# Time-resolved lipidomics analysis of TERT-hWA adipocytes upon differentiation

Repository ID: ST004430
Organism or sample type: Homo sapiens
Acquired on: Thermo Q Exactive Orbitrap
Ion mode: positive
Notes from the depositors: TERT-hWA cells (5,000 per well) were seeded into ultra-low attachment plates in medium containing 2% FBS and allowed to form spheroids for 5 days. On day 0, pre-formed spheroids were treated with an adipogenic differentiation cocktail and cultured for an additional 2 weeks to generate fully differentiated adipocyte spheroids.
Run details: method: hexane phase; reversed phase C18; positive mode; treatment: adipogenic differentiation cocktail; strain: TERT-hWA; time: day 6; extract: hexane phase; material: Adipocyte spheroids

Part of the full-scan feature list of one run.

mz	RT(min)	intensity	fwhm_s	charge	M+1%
551.3894	11.30	4.1e4	11	-	-
281.1652	11.30	3.5e4	48	-	-
316.2486	11.30	3.5e4	16	-	-
371.1015	11.30	3.4e4	32	-	-
309.1677	11.30	3.3e4	38	-	-
372.0664	11.35	2.6e5	447	-	-
567.4395	11.35	1.3e5	19	-	-
562.4837	11.35	1.0e5	13	-	-
381.1889	11.35	3.6e4	48	-	-
279.1802	11.35	3.0e4	24	-	-
601.4767	11.39	5.6e4	35	-	-
631.8101	11.39	3.5e4	43	-	-
476.9057	11.39	3.5e4	21	-	-
406.2444	11.39	3.1e4	32	-	-
344.0351	11.39	2.9e4	24	-	-
366.2643	11.39	2.9e4	24	-	-
438.3493	11.44	7.6e4	423	-	-
316.1756	11.44	3.7e4	32	-	-
375.0669	11.44	3.5e4	13	-	-
742.7627	11.44	3.0e4	16	-	-
736.6097	11.48	2.7e5	21	1	48
372.1364	11.48	1.7e5	442	-	-
764.6396	11.48	9.9e4	21	1	50
757.5390	11.48	9.6e4	19	1	56
283.1904	11.48	3.3e4	19	-	-
727.4697	11.53	1.5e5	16	-	-
715.5495	11.53	1.1e5	24	1	58
710.5932	11.53	8.1e4	29	1	54
455.3140	11.53	3.7e4	51	-	-
845.8001	11.53	3.6e4	45	-	-
548.5051	11.57	1.7e5	19	1	31
541.4028	11.57	1.5e5	13	-	-
431.2382	11.57	3.6e4	24	-	-
738.6246	11.61	1.2e5	21	1	50
643.4923	11.61	6.1e4	13	-	-
480.1585	11.61	3.4e4	16	-	-
407.2826	11.61	3.3e4	40	-	-
801.6226	11.66	4.4e4	13	-	-
297.1313	11.66	3.9e4	35	-	-
567.4184	11.66	3.6e4	19	-	-
328.3213	11.66	3.6e4	48	-	-
428.8393	11.66	3.5e4	19	-	-
358.2508	11.70	1.8e5	383	-	-
569.4554	11.70	5.9e4	13	-	-
628.5002	11.70	5.8e4	107	-	-
767.5813	11.70	5.2e4	24	-	-
574.5203	11.70	3.5e4	11	-	-
332.0058	11.70	3.3e4	29	-	-
374.0634	11.75	2.5e5	444	-	-
255.0590	11.75	2.2e5	123	-	-
639.4968	11.75	2.1e5	13	1	45
760.5311	11.75	1.5e5	13	1	62
662.5727	11.75	1.2e5	13	-	-
737.4550	11.75	9.6e4	11	-	-
655.4706	11.75	9.6e4	13	-	-
317.1361	11.75	4.1e4	48	-	-
409.2722	11.79	4.2e4	61	-	-
399.2506	11.79	4.0e4	51	-	-
414.3130	11.79	3.7e4	51	-	-
281.1364	11.79	3.5e4	43	-	-
799.5279	11.84	1.7e5	13	1	59
794.5723	11.84	1.2e5	13	-	-
822.6040	11.84	8.6e4	11	-	-
766.7786	11.84	4.7e4	67	-	-
740.7654	11.84	4.4e4	77	-	-
844.7926	11.84	3.4e4	21	-	-
568.5786	11.88	1.9e5	16	1	39
610.6253	11.88	1.5e5	19	1	50
562.5186	11.88	8.1e4	11	-	-
596.6097	11.88	7.7e4	16	-	-
546.4891	11.88	7.6e4	35	-	-
949.7953	11.88	6.8e4	11	-	-
671.4866	11.88	6.7e4	11	-	-
666.5332	11.88	5.9e4	11	-	-
421.8890	11.88	4.1e4	104	-	-
563.8221	11.88	3.4e4	21	-	-
624.6410	11.92	2.3e5	19	1	47
1096.0469	11.92	1.1e5	11	-	-
323.1469	11.92	4.7e4	128	-	-
268.1757	11.92	4.5e4	104	-	-
631.8097	11.92	3.4e4	19	-	-
675.5179	11.97	5.4e4	11	-	-
416.8131	11.97	4.5e4	51	-	-
553.1984	11.97	4.5e4	123	-	-
296.2435	11.97	4.0e4	72	-	-
377.3267	11.97	4.0e4	117	-	-
311.1843	11.97	4.0e4	107	-	-
712.2348	12.01	1.1e5	13	1	61
532.5308	12.01	7.8e4	21	-	-
268.1547	12.01	5.5e4	120	-	-
316.2121	12.01	4.6e4	123	-	-
265.1428	12.01	3.6e4	45	-	-
665.5122	12.06	1.1e5	21	-	-
574.5184	12.06	9.2e4	16	-	-
646.5216	12.06	6.7e4	13	-	-
427.8470	12.06	4.3e4	112	-	-
352.2483	12.06	4.2e4	74	-	-
328.3214	12.06	4.1e4	59	-	-
286.2016	12.06	4.0e4	69	-	-
1147.3287	12.10	1.2e5	11	1	110
638.5723	12.10	1.0e5	16	-	-
552.5360	12.10	1.0e5	11	-	-
546.3437	12.10	4.1e4	11	-	-
258.1703	12.10	3.9e4	67	-	-
258.2067	12.10	3.6e4	45	-	-
339.2884	12.10	3.3e4	19	-	-
286.2744	12.10	3.2e4	56	-	-
276.1195	12.15	4.6e4	96	-	-
448.3506	12.15	3.9e4	29	-	-
489.8766	12.15	3.3e4	40	-	-
605.4552	12.19	2.4e5	13	1	39
1117.7485	12.19	9.9e4	13	1	70
474.4887	12.19	6.7e4	19	-	-
393.2877	12.19	5.6e4	21	-	-
364.2336	12.19	4.7e4	117	-	-
1032.7750	12.19	4.2e4	40	-	-
400.2334	12.19	4.0e4	109	-	-
384.3475	12.19	3.9e4	58	-	-
563.4657	12.24	1.6e5	13	-	-
252.2173	12.24	5.8e4	120	-	-
332.9994	12.24	3.9e4	59	-	-
717.3878	12.28	2.3e5	13	1	47
715.4731	12.28	1.8e5	13	1	61
265.1800	12.28	3.7e4	102	-	-
636.5573	12.32	1.9e5	19	1	41
427.2461	12.32	3.5e4	40	-	-
641.5126	12.37	2.4e5	19	1	51
534.4895	12.37	1.4e5	11	-	-
622.5417	12.37	8.7e4	13	-	-
489.3950	12.37	7.5e4	11	-	-
657.4874	12.37	6.6e4	13	-	-
271.0331	12.37	6.2e4	120	-	-
283.1524	12.37	5.7e4	126	-	-
562.5204	12.37	5.5e4	13	-	-
766.7795	12.37	4.3e4	16	-	-
309.1313	12.37	4.0e4	35	-	-
297.1313	12.37	3.9e4	29	-	-
284.9936	12.37	3.7e4	32	-	-
635.8799	12.37	3.4e4	29	-	-
954.7578	12.37	3.2e4	24	-	-
677.3668	12.41	5.4e4	11	-	-
544.4747	12.41	5.3e4	16	-	-
253.1422	12.41	4.8e4	125	-	-
373.1396	12.41	4.5e4	123	-	-
755.5805	12.41	4.1e4	11	-	-
326.2689	12.41	3.3e4	19	-	-
351.0997	12.46	2.1e5	125	1	24
549.4303	12.46	7.7e4	13	-	-
574.5412	12.46	7.0e4	11	-	-
551.3896	12.46	6.2e4	11	-	-
397.1842	12.46	3.4e4	29	-	-
787.8415	12.50	4.1e4	72	-	-
309.1677	12.50	3.4e4	35	-	-
625.8504	12.50	3.4e4	21	-	-
694.5626	12.55	2.2e5	13	1	46
553.4605	12.55	1.9e5	13	1	33
545.4576	12.55	1.4e5	13	-	-
257.1365	12.55	5.1e4	125	-	-
729.5648	12.55	4.8e4	13	-	-
332.0059	12.55	4.1e4	24	-	-
381.1890	12.55	3.9e4	40	-	-
703.5470	12.55	3.9e4	13	-	-
343.1733	12.55	3.4e4	19	-	-
369.1890	12.59	5.1e4	117	-	-
577.4806	12.59	4.0e4	11	-	-
325.1995	12.59	4.0e4	117	-	-
751.5630	12.63	4.5e4	19	-	-
652.5522	12.68	2.2e5	16	1	48
657.5081	12.68	1.8e5	13	-	-
658.5112	12.68	1.3e5	32	-	-
680.5828	12.68	6.0e4	11	-	-
409.2724	12.68	4.6e4	24	-	-
352.2335	12.68	4.0e4	123	-	-
476.9057	12.68	3.7e4	64	-	-
360.3112	12.68	3.5e4	99	-	-
271.1155	12.72	7.5e4	123	-	-
448.2914	12.72	5.8e4	268	-	-
551.5523	12.72	5.1e4	11	-	-
283.1156	12.72	4.6e4	53	-	-
295.1155	12.72	4.2e4	120	-	-
399.3087	12.72	4.1e4	24	-	-
276.1809	12.72	4.0e4	109	-	-
367.1732	12.72	3.8e4	93	-	-
406.2807	12.77	1.6e5	305	-	-
408.2307	12.77	1.1e5	375	-	-
785.5698	12.77	1.1e5	19	1	38
792.6715	12.77	7.5e4	16	-	-
327.1418	12.77	7.1e4	120	-	-
329.1575	12.77	6.7e4	133	-	-
272.2224	12.77	4.7e4	131	-	-
327.1784	12.77	4.7e4	117	-	-
350.2176	12.77	4.4e4	128	-	-
269.0745	12.77	4.4e4	53	-	-
678.5283	12.81	1.8e5	13	1	39
299.2582	12.81	1.4e5	16	-	-
1000.8184	12.81	1.3e5	13	-	-
346.3332	12.81	1.1e5	11	-	-
588.5587	12.81	1.0e5	11	-	-
625.5081	12.81	9.8e4	13	-	-
631.4924	12.81	6.5e4	19	-	-
